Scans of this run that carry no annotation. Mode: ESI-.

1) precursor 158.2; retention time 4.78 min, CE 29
peakList = [(113.0, 11), (114.8, 13), (128.8, 12), (139.1, 7), (158.0, 999)]

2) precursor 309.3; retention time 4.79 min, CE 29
peakList = [(227.2, 77), (273.3, 24), (291.2, 999), (292.1, 28)]

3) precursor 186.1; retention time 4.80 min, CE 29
peakList = [(91.0, 143), (91.9, 187), (92.9, 157), (115.9, 149), (116.8, 152), (122.8, 178), (123.9, 346), (124.9, 477), (140.9, 320), (147.0, 352), (148.0, 425), (165.8, 317), (166.9, 999), (168.0, 563)]

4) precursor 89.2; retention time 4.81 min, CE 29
peakList = [(88.1, 145), (88.8, 999)]

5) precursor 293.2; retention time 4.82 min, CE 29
peakList = [(193.2, 258), (194.2, 26), (221.0, 339), (236.0, 999), (237.2, 32), (249.1, 214), (250.1, 36)]

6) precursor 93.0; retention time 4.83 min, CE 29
peakList = [(62.0, 1), (90.0, 1), (92.8, 999)]

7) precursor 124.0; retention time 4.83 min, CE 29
peakList = [(59.8, 77), (61.8, 560), (79.6, 614), (80.9, 35), (82.7, 48), (90.8, 169), (92.9, 15), (96.8, 63), (105.0, 49), (123.8, 999)]

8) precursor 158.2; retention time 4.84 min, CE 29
peakList = [(112.8, 16), (114.7, 15), (128.9, 5), (138.9, 8), (158.1, 999)]

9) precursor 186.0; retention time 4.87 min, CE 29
peakList = [(90.9, 205), (91.8, 323), (92.9, 275), (115.9, 230), (122.9, 197), (123.8, 365), (124.9, 348), (141.0, 352), (146.1, 182), (146.9, 352), (148.0, 500), (165.8, 463), (166.8, 999), (168.0, 515)]

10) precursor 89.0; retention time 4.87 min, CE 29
peakList = [(87.8, 121), (88.8, 999)]

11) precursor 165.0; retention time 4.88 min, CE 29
peakList = [(73.9, 199), (74.8, 210), (92.8, 215), (99.9, 163), (100.9, 290), (101.9, 246), (120.9, 373), (132.3, 258), (133.0, 516), (136.0, 262), (136.9, 887), (146.9, 375), (149.0, 999), (165.0, 503)]

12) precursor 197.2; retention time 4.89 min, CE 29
peakList = [(153.1, 407), (178.9, 999)]

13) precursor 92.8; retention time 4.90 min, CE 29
peakList = [(73.9, 2), (92.8, 999)]

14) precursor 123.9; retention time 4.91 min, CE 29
peakList = [(58.9, 9), (59.8, 65), (61.7, 413), (79.7, 260), (90.8, 116), (96.7, 33), (105.9, 22), (123.9, 999)]

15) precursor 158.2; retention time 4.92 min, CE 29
peakList = [(113.0, 14), (114.9, 26), (139.0, 6), (158.0, 999)]

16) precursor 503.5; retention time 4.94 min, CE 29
peakList = [(160.8, 44), (197.2, 27), (341.2, 72), (359.2, 999), (360.2, 135), (385.3, 34), (485.3, 168), (486.4, 28)]

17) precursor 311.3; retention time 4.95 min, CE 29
peakList = [(138.9, 65), (171.0, 142), (193.0, 411), (194.1, 42), (209.2, 30), (211.0, 246), (212.2, 23), (227.1, 20), (249.2, 21), (292.5, 99), (293.2, 999), (294.2, 166)]

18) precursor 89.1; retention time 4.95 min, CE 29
peakList = [(88.1, 186), (88.8, 999)]

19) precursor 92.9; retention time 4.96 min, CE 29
peakList = [(71.9, 1), (73.0, 2), (92.8, 999)]

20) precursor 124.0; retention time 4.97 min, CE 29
peakList = [(59.8, 64), (61.7, 457), (79.2, 142), (79.8, 290), (80.9, 44), (90.8, 174), (97.0, 27), (104.7, 55), (123.9, 999)]

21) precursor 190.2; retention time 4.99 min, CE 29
peakList = [(190.0, 999)]

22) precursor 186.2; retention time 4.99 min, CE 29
peakList = [(90.9, 193), (92.7, 237), (123.9, 339), (124.9, 942), (139.8, 155), (141.0, 494), (146.9, 312), (147.9, 325), (155.0, 176), (165.9, 248), (166.9, 999), (168.0, 482), (168.9, 193), (186.1, 540)]

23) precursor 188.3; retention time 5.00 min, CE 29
peakList = [(100.9, 4), (112.9, 3), (125.0, 36), (126.0, 6), (126.9, 3), (141.0, 11), (143.2, 19), (144.1, 7), (145.0, 12), (155.0, 8), (165.0, 4), (169.2, 48), (170.1, 21), (188.3, 999)]

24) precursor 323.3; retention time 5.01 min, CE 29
peakList = [(305.2, 999), (306.3, 29)]

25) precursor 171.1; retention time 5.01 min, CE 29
peakList = [(125.9, 7), (126.8, 14), (151.9, 9), (152.9, 36), (154.0, 29), (171.0, 999)]

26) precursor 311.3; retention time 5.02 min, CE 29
peakList = [(155.1, 56), (171.0, 902), (172.0, 90), (183.1, 60), (185.0, 88), (201.1, 464), (202.1, 47), (213.0, 267), (269.2, 285), (275.2, 360), (276.2, 65), (292.2, 320), (293.2, 999), (294.3, 183)]

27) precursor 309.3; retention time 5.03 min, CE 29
peakList = [(114.9, 28), (136.9, 31), (152.9, 21), (155.0, 144), (171.1, 140), (193.2, 96), (209.1, 24), (263.2, 24), (265.2, 59), (291.1, 999), (292.2, 159)]

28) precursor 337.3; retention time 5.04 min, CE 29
peakList = [(104.9, 38), (111.0, 23), (123.0, 450), (125.0, 223), (137.0, 37), (141.0, 999), (195.0, 163), (217.2, 41), (275.1, 21), (319.1, 310)]

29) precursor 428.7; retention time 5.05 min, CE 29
peakList = [(247.1, 374), (248.2, 290), (291.1, 739), (292.0, 622), (365.4, 113), (366.2, 185), (367.5, 118), (371.5, 138), (383.5, 225), (384.7, 999), (391.1, 171), (409.1, 225), (410.3, 126), (411.4, 139)]

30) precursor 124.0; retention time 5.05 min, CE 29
peakList = [(59.8, 53), (61.7, 216), (78.9, 102), (79.8, 183), (80.8, 48), (90.8, 103), (95.9, 16), (96.9, 23), (104.7, 97), (107.0, 20), (123.9, 999)]

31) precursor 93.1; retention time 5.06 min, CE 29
peakList = [(73.1, 2), (92.7, 999)]

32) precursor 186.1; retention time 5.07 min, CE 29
peakList = [(90.8, 199), (91.8, 192), (92.9, 281), (115.9, 163), (117.0, 142), (123.0, 139), (124.0, 305), (125.0, 325), (141.0, 281), (147.0, 411), (148.0, 450), (165.9, 440), (166.9, 999), (168.0, 599)]

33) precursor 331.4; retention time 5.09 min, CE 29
peakList = [(313.3, 999), (314.3, 246), (331.2, 248)]

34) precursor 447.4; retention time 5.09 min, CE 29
peakList = [(148.9, 68), (158.8, 37), (178.9, 22), (241.1, 21), (267.2, 15), (347.1, 83), (348.0, 12), (367.2, 9), (417.1, 191), (418.2, 42), (431.3, 11), (432.2, 40), (433.3, 8), (447.1, 999)]

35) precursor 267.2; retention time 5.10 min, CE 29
peakList = [(123.0, 109), (125.0, 148), (127.0, 463), (136.9, 63), (138.8, 199), (140.9, 153), (143.0, 217), (184.9, 72), (197.1, 58), (204.9, 84), (223.1, 999), (224.2, 182), (249.1, 907), (250.2, 203)]

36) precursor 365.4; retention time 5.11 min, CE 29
peakList = [(347.3, 999), (348.3, 176)]

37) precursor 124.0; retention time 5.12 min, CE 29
peakList = [(61.8, 248), (79.8, 273), (80.8, 69), (90.8, 171), (96.9, 33), (105.1, 48), (123.8, 999)]

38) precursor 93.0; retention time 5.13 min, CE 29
peakList = [(91.8, 81), (92.8, 999)]

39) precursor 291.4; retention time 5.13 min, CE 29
peakList = [(124.9, 71), (170.9, 105), (185.0, 999), (186.1, 95), (193.1, 53), (197.1, 147), (199.1, 36), (209.1, 66), (247.2, 187), (248.2, 33), (273.2, 553), (274.2, 90), (275.3, 36), (289.2, 69)]

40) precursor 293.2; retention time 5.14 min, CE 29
peakList = [(171.1, 251), (185.1, 69), (195.2, 21), (197.2, 20), (236.1, 21), (249.2, 20), (275.2, 999), (276.2, 40)]

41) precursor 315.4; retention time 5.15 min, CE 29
peakList = [(140.9, 26), (155.0, 30), (171.1, 114), (201.1, 27), (279.2, 91), (295.3, 125), (297.2, 999), (298.3, 174), (311.2, 94), (313.2, 140)]

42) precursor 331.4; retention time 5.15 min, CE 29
peakList = [(313.3, 999), (314.4, 244), (331.3, 253)]

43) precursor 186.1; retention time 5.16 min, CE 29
peakList = [(91.7, 223), (92.8, 161), (116.9, 144), (122.1, 134), (122.8, 141), (123.9, 323), (125.0, 478), (140.9, 237), (146.9, 413), (148.0, 362), (165.8, 372), (166.8, 999), (168.0, 640), (186.0, 638)]

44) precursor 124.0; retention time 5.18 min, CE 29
peakList = [(59.9, 87), (61.8, 303), (79.7, 276), (81.9, 13), (90.7, 179), (96.8, 57), (104.9, 70), (123.8, 999)]

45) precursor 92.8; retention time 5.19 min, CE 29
peakList = [(91.8, 93), (92.7, 999)]

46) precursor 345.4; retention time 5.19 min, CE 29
peakList = [(301.1, 45), (313.4, 999), (314.4, 211), (327.3, 38), (331.3, 303), (332.3, 82)]

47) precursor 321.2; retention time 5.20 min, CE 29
peakList = [(96.7, 34), (148.9, 22), (165.0, 63), (207.1, 22), (263.2, 64), (277.2, 189), (285.2, 37), (303.2, 999)]

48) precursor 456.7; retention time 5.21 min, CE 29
peakList = [(269.1, 589), (297.4, 979), (311.2, 640), (384.4, 643), (393.2, 497), (405.3, 507), (412.6, 949), (413.3, 552), (419.4, 631), (423.4, 745), (425.4, 479), (437.5, 969), (438.4, 575), (439.3, 999)]

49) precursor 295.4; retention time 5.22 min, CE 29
peakList = [(170.9, 760), (172.0, 60), (179.0, 26), (185.0, 40), (186.1, 31), (251.3, 27), (277.2, 999), (278.2, 154)]

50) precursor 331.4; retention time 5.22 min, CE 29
peakList = [(313.4, 999), (314.4, 217), (331.3, 239)]

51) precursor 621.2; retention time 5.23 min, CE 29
peakList = [(364.4, 22), (449.1, 24), (477.1, 31), (519.1, 59), (533.1, 39), (537.1, 999), (551.1, 152), (561.0, 68), (579.1, 166)]

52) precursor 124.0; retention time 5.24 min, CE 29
peakList = [(59.7, 62), (61.8, 151), (77.0, 11), (79.5, 129), (83.0, 12), (90.7, 215), (91.9, 7), (93.0, 33), (96.8, 48), (103.9, 31), (104.9, 73), (108.9, 23), (121.0, 9), (123.8, 999)]

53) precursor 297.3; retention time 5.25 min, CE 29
peakList = [(140.9, 23), (169.0, 399), (170.1, 33), (183.0, 43), (251.2, 40), (252.3, 71), (279.2, 999), (280.2, 207), (295.2, 42)]

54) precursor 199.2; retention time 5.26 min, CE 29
peakList = [(181.0, 13), (199.1, 999)]

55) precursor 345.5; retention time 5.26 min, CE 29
peakList = [(313.2, 999), (314.2, 240), (327.3, 33), (331.3, 262), (332.2, 71)]

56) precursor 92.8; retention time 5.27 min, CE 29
peakList = [(60.9, 1), (92.8, 999)]

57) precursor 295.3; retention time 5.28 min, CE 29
peakList = [(124.8, 121), (137.0, 63), (139.0, 124), (141.0, 81), (151.0, 218), (155.0, 473), (156.1, 60), (170.9, 96), (185.0, 108), (251.2, 999), (252.3, 169), (259.3, 79), (277.2, 533), (278.3, 82)]

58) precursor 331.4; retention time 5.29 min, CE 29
peakList = [(313.4, 999), (314.3, 200), (331.4, 254)]

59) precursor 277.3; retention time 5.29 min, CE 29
peakList = [(191.0, 21), (192.1, 32), (233.1, 999), (234.2, 162)]

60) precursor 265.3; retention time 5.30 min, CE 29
peakList = [(96.7, 999), (265.1, 43)]

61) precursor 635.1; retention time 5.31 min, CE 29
peakList = [(467.2, 46), (491.1, 31), (533.0, 33), (551.1, 999), (575.1, 27), (593.3, 65)]

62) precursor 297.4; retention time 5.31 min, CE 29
peakList = [(139.0, 41), (155.1, 38), (157.0, 54), (182.9, 414), (183.9, 85), (198.0, 48), (233.1, 23), (252.3, 25), (253.3, 148), (254.2, 26), (279.2, 109), (280.3, 24), (281.1, 21), (297.2, 999)]

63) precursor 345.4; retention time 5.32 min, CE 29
peakList = [(313.4, 999), (314.3, 187), (327.3, 21), (331.4, 276), (332.4, 64)]

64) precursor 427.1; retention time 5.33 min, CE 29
peakList = [(213.1, 999)]

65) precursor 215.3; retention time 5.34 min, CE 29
peakList = [(214.1, 999), (215.2, 156)]

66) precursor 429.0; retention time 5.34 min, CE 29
peakList = [(213.1, 999), (214.1, 990), (356.5, 23), (371.3, 26), (384.4, 25), (400.5, 22), (410.2, 45), (411.3, 22)]

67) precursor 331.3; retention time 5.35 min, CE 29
peakList = [(313.3, 999), (314.3, 217), (331.3, 250)]

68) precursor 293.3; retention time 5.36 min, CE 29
peakList = [(139.0, 175), (152.9, 90), (191.2, 149), (203.1, 76), (220.3, 79), (221.1, 314), (231.2, 71), (236.0, 999), (245.1, 569), (246.2, 121), (247.0, 436), (248.1, 194), (249.1, 106), (275.2, 236)]

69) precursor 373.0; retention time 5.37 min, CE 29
peakList = [(283.0, 31), (311.2, 999), (329.2, 54), (331.3, 27), (341.4, 301), (342.3, 23), (354.2, 64), (355.2, 69), (359.3, 111), (373.4, 22)]

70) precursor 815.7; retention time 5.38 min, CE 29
peakList = [(537.4, 916), (538.5, 218), (555.4, 30), (559.4, 999), (560.4, 272), (577.3, 22)]

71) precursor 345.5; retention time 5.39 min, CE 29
peakList = [(313.3, 999), (314.3, 220), (327.3, 22), (331.2, 251), (332.2, 71)]

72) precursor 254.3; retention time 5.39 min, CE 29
peakList = [(233.8, 125), (234.4, 390), (235.3, 16), (254.4, 999)]

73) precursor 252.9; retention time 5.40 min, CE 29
peakList = [(224.1, 30), (233.5, 522), (234.4, 999), (252.8, 258)]

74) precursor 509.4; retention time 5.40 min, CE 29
peakList = [(252.6, 48), (253.4, 999), (254.4, 880), (255.5, 24)]

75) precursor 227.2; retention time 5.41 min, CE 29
peakList = [(208.2, 9), (209.3, 33), (210.2, 5), (227.1, 999)]

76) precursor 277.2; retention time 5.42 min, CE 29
peakList = [(179.0, 63), (205.1, 23), (233.2, 999), (234.3, 135), (257.2, 37), (259.2, 325), (260.2, 50), (275.2, 315)]

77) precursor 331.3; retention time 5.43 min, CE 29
peakList = [(313.2, 999), (314.2, 242), (331.3, 259)]

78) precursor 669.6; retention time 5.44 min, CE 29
peakList = [(187.1, 27), (243.0, 44), (255.3, 90), (261.0, 91), (413.2, 32), (431.2, 999), (432.3, 201), (499.3, 461), (500.4, 111), (651.5, 21)]

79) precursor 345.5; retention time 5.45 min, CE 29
peakList = [(313.3, 999), (314.2, 233), (327.2, 23), (331.3, 290), (332.4, 74)]

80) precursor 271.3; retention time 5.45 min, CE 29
peakList = [(209.1, 38), (211.2, 38), (225.2, 999), (226.2, 194), (252.3, 86), (253.3, 124), (254.4, 33)]

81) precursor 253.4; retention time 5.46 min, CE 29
peakList = [(112.9, 15), (118.7, 34), (148.8, 17), (150.8, 24), (161.0, 72), (161.9, 29), (178.9, 32), (183.2, 26), (209.1, 77), (233.1, 36), (234.4, 190), (235.2, 582), (236.3, 115), (253.2, 999)]

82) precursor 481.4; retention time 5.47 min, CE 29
peakList = [(153.0, 135), (226.9, 49), (245.0, 999), (246.1, 44), (253.2, 155), (254.3, 25)]

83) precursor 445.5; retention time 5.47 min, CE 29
peakList = [(191.0, 115), (295.2, 50), (313.4, 999), (314.3, 197), (331.4, 186), (332.5, 51), (415.4, 363), (416.3, 129), (427.5, 148), (428.5, 54)]

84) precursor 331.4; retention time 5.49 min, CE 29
peakList = [(313.3, 999), (314.2, 226), (331.3, 252)]

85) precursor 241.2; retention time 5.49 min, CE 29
peakList = [(181.1, 93), (222.2, 7), (223.1, 63), (224.3, 36), (225.1, 163), (241.3, 999)]

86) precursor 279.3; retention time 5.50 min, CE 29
peakList = [(243.1, 42), (259.2, 42), (261.2, 999), (262.1, 192)]

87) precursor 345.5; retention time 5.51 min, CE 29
peakList = [(313.3, 999), (314.3, 216), (331.2, 274), (332.2, 69)]

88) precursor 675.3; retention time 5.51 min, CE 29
peakList = [(235.1, 56), (277.3, 28), (287.1, 43), (305.2, 59), (397.2, 999), (415.2, 324)]

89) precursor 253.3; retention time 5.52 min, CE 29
peakList = [(88.8, 314), (118.5, 469), (147.0, 201), (205.2, 324), (207.2, 188), (209.1, 802), (217.2, 185), (222.0, 255), (223.1, 331), (226.1, 265), (234.4, 736), (235.3, 999), (236.2, 500), (253.1, 250)]

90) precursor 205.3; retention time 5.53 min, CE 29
peakList = [(160.8, 9), (189.1, 48), (190.0, 13), (205.0, 999)]

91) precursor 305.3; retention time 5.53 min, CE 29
peakList = [(287.2, 999)]

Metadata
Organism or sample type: Nicotiana tabacum
Preparation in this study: Lyophilized leaf (6 mg) extracted in methanol with recovery standards on a MicroLab STAR system; split for LC and GC. LC-MS on Thermo LTQ in positive and negative ion modes.
Sample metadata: strain: White Burley; material: leaf; method: LC-MS negative ion mode, Thermo LTQ
Title: M-CMV infected Nicotiana tabacum
Accession: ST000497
